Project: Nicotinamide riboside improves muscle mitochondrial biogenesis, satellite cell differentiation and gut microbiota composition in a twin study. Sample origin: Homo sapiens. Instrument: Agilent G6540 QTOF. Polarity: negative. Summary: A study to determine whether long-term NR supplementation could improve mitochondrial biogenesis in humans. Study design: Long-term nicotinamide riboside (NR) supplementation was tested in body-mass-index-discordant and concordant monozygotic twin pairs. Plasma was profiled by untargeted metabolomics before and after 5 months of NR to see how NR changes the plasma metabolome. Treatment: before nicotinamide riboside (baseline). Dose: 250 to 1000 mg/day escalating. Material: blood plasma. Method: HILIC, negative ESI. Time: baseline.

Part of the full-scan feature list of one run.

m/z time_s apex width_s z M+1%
652.996 132 8.9e2 20 - -
599.000 132 8.1e2 16 - -
341.000 133 1.1e3 9 - -
568.994 133 8.8e2 8 - -
420.997 134 1.2e3 43 - -
665.001 134 9.4e2 18 - -
617.000 134 8.9e2 31 - -
763.001 134 8.4e2 29 - -
342.987 134 8.3e2 6 - -
669.003 134 1.2e3 36 - -
519.000 134 1.1e3 12 - -
597.001 134 1.0e3 21 - -
394.988 134 1.0e3 15 - -
472.993 134 1.0e3 3 - -
1033.992 135 1.1e3 30 - -
400.997 135 1.0e3 7 - -
647.005 135 1.0e3 9 - -
430.996 135 8.3e2 10 - -
484.991 136 1.1e3 10 - -
635.006 136 9.8e2 10 - -
552.999 136 1.2e3 12 - -
634.997 136 1.1e3 49 - -
422.998 136 1.0e3 21 - -
616.994 136 9.0e2 4 - -
639.007 136 8.5e2 7 - -
749.004 136 8.5e2 41 - -
283.000 136 8.3e2 12 - -
464.998 137 1.1e3 53 - -
330.998 137 9.9e2 13 - -
334.995 137 9.8e2 3 - -
366.992 137 9.7e2 7 - -
659.004 137 8.8e2 5 - -
576.996 137 1.0e3 7 - -
582.997 137 1.0e3 57 - -
618.996 137 1.0e3 13 - -
378.993 137 9.6e2 13 - -
613.004 137 9.3e2 15 - -
484.998 137 9.0e2 13 - -
735.000 137 8.3e2 26 - -
691.000 137 8.3e2 42 - -
590.998 137 8.3e2 19 - -
682.998 137 8.1e2 18 - -
404.995 138 1.1e3 4 - -
720.999 138 9.7e2 4 - -
336.988 138 8.4e2 9 - -
328.988 138 8.2e2 12 - -
442.993 138 8.1e2 13 - -
450.988 139 9.6e2 4 - -
765.006 139 9.0e2 29 - -
521.001 139 8.2e2 5 - -
405.000 139 1.0e3 10 - -
534.998 139 1.0e3 32 - -
396.990 139 9.5e2 4 - -
386.990 139 9.5e2 13 - -
462.998 139 9.2e2 18 - -
907.007 139 8.8e2 29 - -
492.996 139 8.1e2 20 - -
681.004 140 1.2e3 5 - -
400.992 140 1.1e3 21 - -
622.999 140 1.0e3 41 - -
632.998 140 9.0e2 61 - -
646.996 140 8.7e2 6 - -
534.993 140 8.6e2 6 - -
362.992 140 8.3e2 21 - -
444.992 140 8.2e2 15 - -
658.997 140 8.1e2 10 - -
440.997 140 1.2e3 7 - -
542.993 140 1.0e3 11 - -
118.993 140 9.8e2 45 - -
705.000 140 9.4e2 50 - -
797.014 140 8.8e2 4 - -
458.987 140 8.6e2 7 - -
458.994 141 1.0e3 9 - -
546.999 141 9.9e2 53 - -
370.998 141 8.8e2 6 - -
372.994 141 8.4e2 7 - -
550.997 141 8.1e2 11 - -
226.994 142 1.0e3 14 - -
657.000 142 1.0e3 31 - -
436.995 142 9.5e2 12 - -
728.997 142 9.1e2 20 - -
180.988 142 8.8e2 13 - -
236.981 142 8.8e2 7 - -
807.003 142 8.6e2 37 - -
376.986 142 1.2e3 6 - -
292.987 142 1.2e3 27 - -
559.000 142 1.1e3 4 - -
259.000 142 1.0e3 18 - -
338.993 142 1.0e3 12 - -
390.995 142 9.5e2 7 - -
320.998 142 9.4e2 12 - -
616.994 142 8.9e2 11 1 46
402.986 142 8.6e2 4 - -
737.002 142 8.4e2 7 - -
438.992 143 9.1e2 6 - -
342.993 143 9.0e2 17 - -
274.994 143 8.3e2 9 - -
336.993 143 1.2e3 21 - -
496.999 143 9.8e2 34 - -
344.986 144 1.2e3 27 - -
640.992 144 8.5e2 5 - -
396.994 145 1.1e3 35 - -
672.996 145 9.8e2 12 - -
664.992 145 9.1e2 6 - -
340.995 145 8.5e2 9 - -
286.991 145 8.2e2 17 - -
306.994 145 1.1e3 24 - -
466.997 145 9.8e2 12 - -
599.004 145 9.0e2 4 - -
230.987 145 8.8e2 12 - -
438.999 145 8.2e2 4 - -
881.000 145 8.1e2 13 - -
488.994 146 1.1e3 45 - -
476.998 146 1.0e3 5 - -
424.989 146 9.4e2 9 - -
629.000 146 9.0e2 20 - -
436.988 146 8.7e2 3 - -
360.996 146 8.7e2 11 - -
316.990 147 1.1e3 19 - -
346.995 147 1.1e3 32 - -
498.994 147 9.7e2 6 - -
723.001 147 9.5e2 26 - -
821.004 147 9.3e2 39 - -
304.992 147 9.2e2 8 - -
388.993 147 8.9e2 4 - -
592.993 147 8.6e2 8 - -
370.996 147 1.2e3 20 - -
368.991 147 1.1e3 23 - -
544.997 147 9.2e2 7 - -
352.995 147 9.1e2 6 - -
590.989 147 8.2e2 5 - -
452.993 148 9.3e2 9 - -
398.991 148 8.2e2 8 - -
540.994 148 1.1e3 28 - -
686.998 148 9.8e2 10 - -
386.994 148 9.7e2 8 - -
338.998 148 9.2e2 9 - -
661.002 148 9.0e2 26 - -
380.994 148 8.9e2 12 - -
783.005 148 8.9e2 42 - -
639.002 148 8.5e2 9 - -
428.994 149 1.0e3 13 - -
302.990 149 1.0e3 19 - -
844.994 149 9.3e2 13 - -
713.004 149 9.1e2 28 - -
600.999 149 8.8e2 20 - -
665.003 149 8.7e2 6 - -
615.001 149 8.6e2 6 - -
759.003 149 8.6e2 55 - -
651.000 150 1.0e3 35 - -
685.001 150 1.0e3 34 - -
738.997 150 9.5e2 18 - -
366.995 150 8.2e2 8 - -
296.997 150 1.1e3 79 - -
500.994 150 1.0e3 15 - -
564.992 150 1.0e3 11 - -
595.001 150 1.0e3 19 - -
809.009 150 9.3e2 21 - -
560.998 150 9.0e2 28 - -
556.996 150 9.0e2 28 - -
668.995 150 9.0e2 6 - -
552.999 150 8.9e2 16 - -
677.000 150 8.8e2 34 - -
837.007 150 8.4e2 13 - -
442.997 150 8.3e2 6 - -
516.994 151 1.2e3 23 - -
519.001 151 1.1e3 5 - -
566.998 151 1.0e3 59 - -
572.995 151 9.8e2 17 - -
563.001 151 9.8e2 17 - -
528.999 151 9.8e2 26 - -
669.003 151 9.6e2 34 - -
649.005 151 9.2e2 9 - -
454.995 151 9.0e2 9 - -
777.005 151 8.9e2 59 - -
644.996 151 8.9e2 4 - -
480.994 151 8.9e2 12 - -
626.997 151 8.4e2 22 - -
292.991 151 8.3e2 15 - -
816.998 151 8.1e2 16 - -
630.999 151 1.1e3 13 - -
330.996 151 1.1e3 7 - -
499.000 151 1.1e3 22 - -
338.992 151 1.0e3 5 - -
605.000 151 9.9e2 40 - -
364.997 151 9.8e2 10 - -
378.991 151 9.4e2 9 - -
508.991 151 9.4e2 6 - -
250.993 151 9.2e2 20 - -
462.986 151 8.9e2 6 - -
350.992 152 1.3e3 67 - -
262.993 152 1.1e3 29 - -
503.002 152 9.8e2 10 - -
542.995 152 8.8e2 9 - -
935.006 152 8.5e2 14 - -
587.001 152 8.4e2 9 - -
754.999 152 8.3e2 21 - -
448.997 153 1.2e3 7 - -
450.990 153 1.0e3 15 - -
478.997 153 1.0e3 10 - -
320.995 153 8.6e2 13 - -
456.994 153 1.2e3 40 - -
518.995 153 1.0e3 12 - -
510.998 153 9.8e2 63 - -
526.995 153 9.1e2 26 - -
558.997 153 9.1e2 12 - -
647.001 153 9.0e2 41 - -
440.995 154 1.0e3 9 - -
596.998 154 1.0e3 22 - -
444.995 154 8.7e2 9 - -
673.004 154 8.2e2 7 - -
290.991 154 8.2e2 8 - -
624.997 154 8.2e2 7 - -
474.995 154 9.9e2 21 - -
537.004 154 9.5e2 8 - -
453.001 154 9.0e2 3 - -
322.996 155 1.2e3 10 - -
340.997 155 1.2e3 28 - -
342.030 155 1.1e3 12 - -
731.000 155 9.9e2 51 - -
641.002 155 9.1e2 6 - -
520.998 155 8.8e2 16 - -
418.996 156 1.2e3 20 - -
332.998 156 1.2e3 25 - -
472.996 156 1.0e3 29 - -
616.995 156 8.9e2 12 - -
619.004 156 8.9e2 12 - -
334.994 156 8.2e2 5 - -
416.999 156 1.1e3 10 - -
549.003 156 1.1e3 10 - -
753.002 156 1.0e3 3 - -
442.991 156 9.9e2 9 - -
693.008 156 9.5e2 11 - -
352.990 157 9.3e2 26 - -
444.990 157 8.6e2 21 - -
454.997 158 1.1e3 20 - -
514.998 158 1.1e3 37 - -
180.989 158 1.0e3 5 - -
435.000 158 1.0e3 13 - -
500.999 158 9.1e2 8 - -
577.002 158 8.9e2 9 - -
702.994 158 8.7e2 14 - -
570.997 158 8.7e2 26 - -
567.004 158 8.4e2 6 - -
645.004 158 8.3e2 8 - -
368.990 158 1.2e3 6 - -
486.996 158 1.1e3 51 - -
256.987 158 1.0e3 9 - -
416.990 158 9.6e2 6 - -
494.996 158 9.6e2 15 - -
517.004 158 9.5e2 5 - -
372.998 158 9.5e2 17 - -
530.999 158 9.4e2 23 - -
348.995 158 8.6e2 28 - -
698.996 158 8.5e2 20 - -
322.993 159 1.2e3 6 - -
476.990 159 1.1e3 20 - -
505.003 159 1.0e3 5 - -
312.989 159 9.3e2 33 - -
286.977 159 8.7e2 6 - -
692.998 159 8.4e2 28 - -
556.994 159 1.0e3 15 - -
572.989 159 8.3e2 5 - -
394.988 160 1.0e3 16 - -
492.998 160 9.7e2 5 - -
436.999 160 9.6e2 12 - -
590.997 160 8.7e2 50 - -
709.004 160 8.4e2 18 - -
747.005 160 8.2e2 26 1 41
468.996 161 1.2e3 20 - -
236.980 161 1.1e3 31 - -
452.993 161 1.0e3 9 - -
306.999 161 9.4e2 9 - -
527.002 161 9.0e2 8 - -
390.998 161 1.2e3 30 - -
637.002 161 1.0e3 24 - -
600.992 161 9.4e2 6 - -
422.996 161 9.1e2 11 - -
782.999 161 8.9e2 12 - -
763.001 161 8.4e2 21 - -
374.987 162 1.1e3 5 - -
364.988 162 1.1e3 7 - -
418.992 162 9.6e2 12 - -
620.993 162 9.5e2 3 - -
579.000 162 9.1e2 32 - -
382.996 162 8.9e2 18 - -
593.002 162 8.5e2 10 - -
640.994 162 8.4e2 6 - -
587.007 162 8.2e2 4 - -
759.007 162 8.1e2 10 - -
334.991 162 1.1e3 2 - -
400.996 162 1.0e3 21 - -
586.994 162 8.4e2 10 - -
466.998 163 1.1e3 26 - -
388.993 163 9.2e2 16 - -
113.989 163 8.8e2 40 - -
569.002 163 8.8e2 14 - -
533.003 163 8.7e2 5 - -
354.988 164 1.3e3 8 - -
550.998 164 9.0e2 12 - -
482.994 164 1.0e3 26 - -
584.995 164 1.0e3 7 - -
484.997 164 9.6e2 23 - -
312.995 164 9.4e2 7 - -
725.001 164 9.4e2 22 - -
250.994 164 8.4e2 6 - -
473.001 165 1.1e3 7 - -
545.000 165 1.0e3 23 - -
619.002 165 1.0e3 20 - -
729.005 165 9.8e2 20 - -
630.996 165 9.2e2 27 - -
252.989 165 8.5e2 7 - -
438.997 165 1.1e3 15 - -
502.992 165 9.7e2 9 - -
667.000 165 9.0e2 10 - -
336.988 165 8.5e2 13 - -
624.998 165 8.3e2 24 - -
322.994 166 1.2e3 9 - -
354.998 166 1.0e3 9 - -
248.961 166 9.2e2 26 - -
446.994 166 8.9e2 10 - -
767.000 166 8.6e2 40 - -
460.994 166 8.5e2 21 - -
306.994 166 8.1e2 15 - -
300.993 167 1.2e3 44 - -
607.000 167 9.4e2 15 - -
711.005 167 9.1e2 2 - -
562.993 167 9.0e2 6 - -
274.991 167 8.7e2 7 - -
402.994 167 8.6e2 17 - -
552.992 167 8.5e2 8 - -
455.002 167 8.5e2 19 - -
542.995 167 1.0e3 9 - -
338.996 167 1.0e3 14 - -
372.992 167 1.0e3 4 - -
380.997 167 9.9e2 21 - -
555.005 167 8.7e2 2 - -
259.000 167 8.4e2 15 - -
430.991 167 8.2e2 8 - -
432.995 168 1.2e3 34 - -
727.005 168 9.0e2 64 - -
226.990 168 8.5e2 5 - -
362.987 168 8.3e2 12 - -
470.992 169 1.2e3 12 - -
507.003 169 9.3e2 6 - -
508.994 169 9.1e2 17 - -
748.997 169 8.8e2 18 - -
510.992 169 8.6e2 10 - -
342.988 169 8.4e2 8 - -
636.996 169 9.5e2 5 - -
558.998 169 9.0e2 18 - -
482.994 169 8.8e2 6 - -
594.995 169 8.6e2 17 - -
564.998 170 1.0e3 17 - -
639.004 170 1.0e3 7 - -
424.991 170 1.0e3 32 - -
422.999 170 9.6e2 6 - -
388.995 170 9.2e2 10 - -
712.997 170 8.8e2 31 - -
745.000 170 8.1e2 15 - -
502.995 170 1.3e3 15 - -
382.999 170 9.0e2 6 - -
470.999 170 9.0e2 7 - -
478.997 170 8.3e2 6 - -
256.988 171 1.1e3 6 - -
670.996 171 9.3e2 2 - -
616.997 171 8.7e2 7 - -
588.994 171 8.4e2 9 - -
524.994 171 8.4e2 23 - -
280.985 171 8.2e2 17 - -
344.990 172 1.1e3 19 - -
584.995 172 9.1e2 4 - -
363.003 172 8.7e2 2 - -
574.995 172 8.4e2 11 - -
543.002 172 8.2e2 24 - -
658.996 172 8.2e2 19 - -
530.995 172 9.6e2 12 - -
566.995 172 9.1e2 3 - -
701.013 172 8.7e2 5 - -
550.994 172 8.3e2 8 - -
338.994 173 1.2e3 19 - -
406.994 173 1.2e3 48 - -
476.990 173 1.0e3 21 - -
228.992 173 8.6e2 25 - -
610.996 173 8.2e2 45 - -
600.999 173 9.7e2 13 - -
352.994 173 9.3e2 9 - -
294.984 174 1.2e3 4 - -
765.004 174 1.1e3 6 - -
442.995 174 1.0e3 13 - -
580.997 174 9.4e2 33 - -
420.992 174 9.3e2 4 - -
548.997 175 1.3e3 4 - -
356.995 175 1.2e3 32 - -
500.992 175 1.1e3 18 - -
613.000 175 1.1e3 22 - -
418.996 175 1.0e3 15 - -
614.997 175 1.0e3 38 - -
576.997 175 9.7e2 24 - -
460.999 175 9.0e2 7 - -
